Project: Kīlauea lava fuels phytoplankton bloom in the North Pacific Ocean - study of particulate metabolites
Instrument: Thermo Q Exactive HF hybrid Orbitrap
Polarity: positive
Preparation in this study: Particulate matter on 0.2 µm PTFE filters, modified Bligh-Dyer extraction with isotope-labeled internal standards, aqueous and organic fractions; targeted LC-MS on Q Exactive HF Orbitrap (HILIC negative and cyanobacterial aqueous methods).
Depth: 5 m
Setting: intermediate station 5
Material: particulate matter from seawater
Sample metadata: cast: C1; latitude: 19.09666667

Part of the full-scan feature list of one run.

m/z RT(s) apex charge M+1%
168.1019 49 2.2e5 - -
213.0360 49 2.0e5 - -
99.0558 50 2.6e5 - -
215.0162 50 2.3e5 - -
192.1595 50 1.8e5 - -
236.9982 50 1.3e5 - -
109.1016 50 1.3e5 - -
102.0918 50 5.6e5 - -
122.0603 50 2.6e5 - -
249.9457 50 9.2e4 - -
251.9400 50 8.1e5 - -
364.8107 50 1.3e5 - -
372.8237 50 1.0e5 - -
228.9240 50 6.9e5 - -
177.1315 50 1.7e5 - -
207.0686 51 1.6e5 - -
269.8726 51 1.2e5 - -
267.9176 51 2.1e5 - -
168.0961 51 2.0e5 - -
120.0233 51 1.1e5 - -
181.0718 51 1.1e5 - -
180.0730 51 7.1e5 - -
229.9581 51 4.2e5 - -
150.0775 51 1.7e5 - -
245.1497 52 2.0e5 - -
125.0963 52 1.9e5 - -
315.9436 52 1.2e5 - -
268.0793 52 5.8e5 - -
146.0924 52 2.0e5 - -
313.9105 52 1.8e5 - -
290.0612 52 1.8e5 - -
210.9135 52 1.2e5 - -
223.0635 52 9.8e4 - -
107.0859 52 8.5e4 - -
252.0456 52 7.5e4 - -
112.0509 52 7.7e5 - -
205.0894 52 2.1e5 - -
226.8910 52 2.1e5 - -
306.8519 52 2.0e5 - -
177.0580 52 1.6e5 - -
244.9016 52 1.6e5 - -
352.8448 52 1.5e5 - -
297.9330 52 1.3e5 - -
111.0808 52 1.2e5 - -
216.1232 52 1.0e5 - -
230.9219 52 1.0e5 - -
156.0142 52 9.1e4 - -
280.8984 52 7.8e4 - -
125.0791 53 5.8e5 - -
190.1439 53 5.1e5 - -
168.5650 53 4.2e5 - -
97.0845 53 2.4e5 - -
101.0602 53 2.2e5 - -
284.8699 53 2.1e5 - -
152.0676 53 1.5e5 - -
182.1653 53 1.4e5 - -
307.0833 53 5.9e5 - -
228.1344 53 3.8e5 - -
105.0037 53 3.0e5 - -
99.0445 53 2.0e5 - -
120.9811 53 2.0e5 - -
332.0756 53 1.9e5 - -
113.0600 53 1.6e5 - -
115.0757 53 1.5e5 - -
197.9924 53 1.1e5 - -
102.1282 53 1.1e5 - -
125.0599 53 1.1e5 - -
130.0236 53 1.0e5 - -
222.9197 53 9.6e4 - -
369.0507 53 9.1e4 - -
229.9248 53 9.0e4 - -
157.1224 53 8.6e4 - -
189.0759 53 6.8e5 - -
271.1290 53 6.4e5 - -
172.1332 53 5.7e5 - -
102.9707 53 5.3e5 - -
182.1177 53 4.2e5 - -
97.0765 53 3.6e5 - -
260.1970 53 1.5e5 - -
97.0653 53 1.5e5 - -
127.0755 53 1.4e5 - -
179.9812 53 8.6e4 - -
111.0444 53 8.2e4 - -
111.0124 53 7.4e4 - -
182.0674 54 7.4e5 - -
212.0741 54 5.6e5 - -
130.0501 54 5.1e5 - -
158.1541 54 4.1e5 - -
101.1078 54 3.6e5 - -
184.1333 54 3.5e5 - -
183.0766 54 3.1e5 - -
210.1239 54 2.4e5 - -
196.1446 54 2.2e5 - -
202.1075 54 2.1e5 - -
206.0757 54 1.8e5 - -
351.1165 54 1.6e5 - -
180.5743 54 9.7e4 - -
242.1501 54 3.9e5 - -
258.1450 54 2.1e5 - -
317.1346 54 2.1e5 - -
